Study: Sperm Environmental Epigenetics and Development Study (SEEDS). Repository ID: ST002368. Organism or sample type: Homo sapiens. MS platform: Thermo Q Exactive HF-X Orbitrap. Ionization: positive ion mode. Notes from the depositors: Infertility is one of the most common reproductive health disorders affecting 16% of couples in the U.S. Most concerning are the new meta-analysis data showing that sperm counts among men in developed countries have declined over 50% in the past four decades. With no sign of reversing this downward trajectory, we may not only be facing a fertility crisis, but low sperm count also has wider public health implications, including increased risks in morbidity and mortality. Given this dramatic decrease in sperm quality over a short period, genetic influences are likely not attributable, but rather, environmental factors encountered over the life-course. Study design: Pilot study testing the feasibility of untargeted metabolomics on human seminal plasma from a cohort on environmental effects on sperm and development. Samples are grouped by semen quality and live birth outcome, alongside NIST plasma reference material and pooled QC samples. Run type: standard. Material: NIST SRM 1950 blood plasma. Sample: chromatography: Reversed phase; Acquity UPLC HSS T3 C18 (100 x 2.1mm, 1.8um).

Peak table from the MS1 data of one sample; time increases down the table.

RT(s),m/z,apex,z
897,148.0970,3.8e5,-
897,141.0911,3.6e5,-
897,147.1170,3.4e5,-
897,93.0700,3.3e5,-
897,161.1326,3.1e5,-
897,308.9723,2.3e5,-
899,213.0066,3.8e5,-
901,173.0289,9.8e6,-
901,196.0030,9.2e6,-
901,163.9768,8.0e6,-
901,288.0322,4.0e5,-
901,187.0942,3.5e5,-
901,131.9798,3.1e5,-
902,129.0303,1.1e7,1
902,199.1694,8.4e6,-
902,278.6392,6.0e6,-
902,413.2511,3.0e6,-
902,194.9800,1.8e6,-
902,166.9814,5.0e5,-
902,267.2291,4.8e5,-
902,176.1282,3.3e5,-
902,773.8807,2.9e5,-
902,225.0603,2.4e5,-
904,357.2788,1.2e7,1
904,132.9584,9.8e6,1
904,415.2820,7.4e6,1
904,299.6254,5.2e6,-
904,397.2925,3.0e6,1
904,373.2585,1.1e6,-
904,163.1119,8.2e5,-
904,125.9804,5.0e5,-
904,127.0755,3.3e5,-
905,307.2243,1.7e6,-
905,150.1127,3.4e5,-
905,364.9626,3.4e5,-
905,167.1063,2.7e5,-
907,321.2400,5.9e6,1
907,395.2769,3.0e6,-
907,297.2425,1.3e6,-
907,281.2477,1.1e6,-
907,263.2369,4.9e5,-
907,756.8694,4.1e5,-
907,163.0754,2.6e5,-
907,173.9616,2.4e5,-
908,319.2243,5.1e6,1
908,311.2192,1.7e6,-
908,131.0003,4.9e5,-
908,307.2605,4.7e5,-
908,311.2581,4.7e5,-
908,118.1251,3.6e5,-
908,149.0158,3.3e5,-
908,350.9875,2.8e5,-
908,199.0578,2.8e5,-
910,293.2085,1.2e6,-
911,295.2243,1.7e6,-
911,237.2213,4.9e5,-
911,119.0858,3.9e5,-
911,91.9565,3.4e5,-
913,487.2669,3.2e6,-
913,80.9479,2.4e6,-
913,172.9789,1.4e6,-
913,447.2743,7.5e5,-
913,157.0473,4.5e5,-
913,197.0064,3.6e5,-
913,149.9721,2.5e5,-
914,228.2322,1.5e6,-
914,463.2668,1.1e6,-
914,178.0293,5.7e5,-
914,353.2661,5.6e5,-
914,313.1620,3.9e5,-
914,237.1097,3.0e5,-
914,97.0397,2.6e5,-
916,240.0995,3.9e6,-
916,757.8674,7.2e5,-
916,185.0784,6.5e5,-
916,253.1408,2.4e5,-
917,566.3220,1.1e7,-
917,291.6468,1.1e7,-
917,283.2242,3.0e6,-
917,272.2583,5.1e5,-
917,128.9639,2.6e5,-
919,482.3243,1.2e7,-
919,349.2348,5.6e5,-
920,173.0786,2.9e6,-
920,327.2504,2.5e6,-
920,309.2398,1.1e6,-
920,84.0638,5.4e5,-
920,123.9784,3.3e5,-
920,113.1074,2.9e5,-
920,189.9803,2.9e5,-
920,152.9855,2.5e5,-
922,157.0837,6.2e6,-
922,439.2667,4.2e6,1
922,331.2242,3.7e6,-
922,80.0496,3.6e6,-
922,107.0493,1.8e6,-
922,553.4598,1.6e6,1
922,399.2741,1.2e6,-
922,172.9789,1.2e6,-
922,129.0523,1.2e6,-
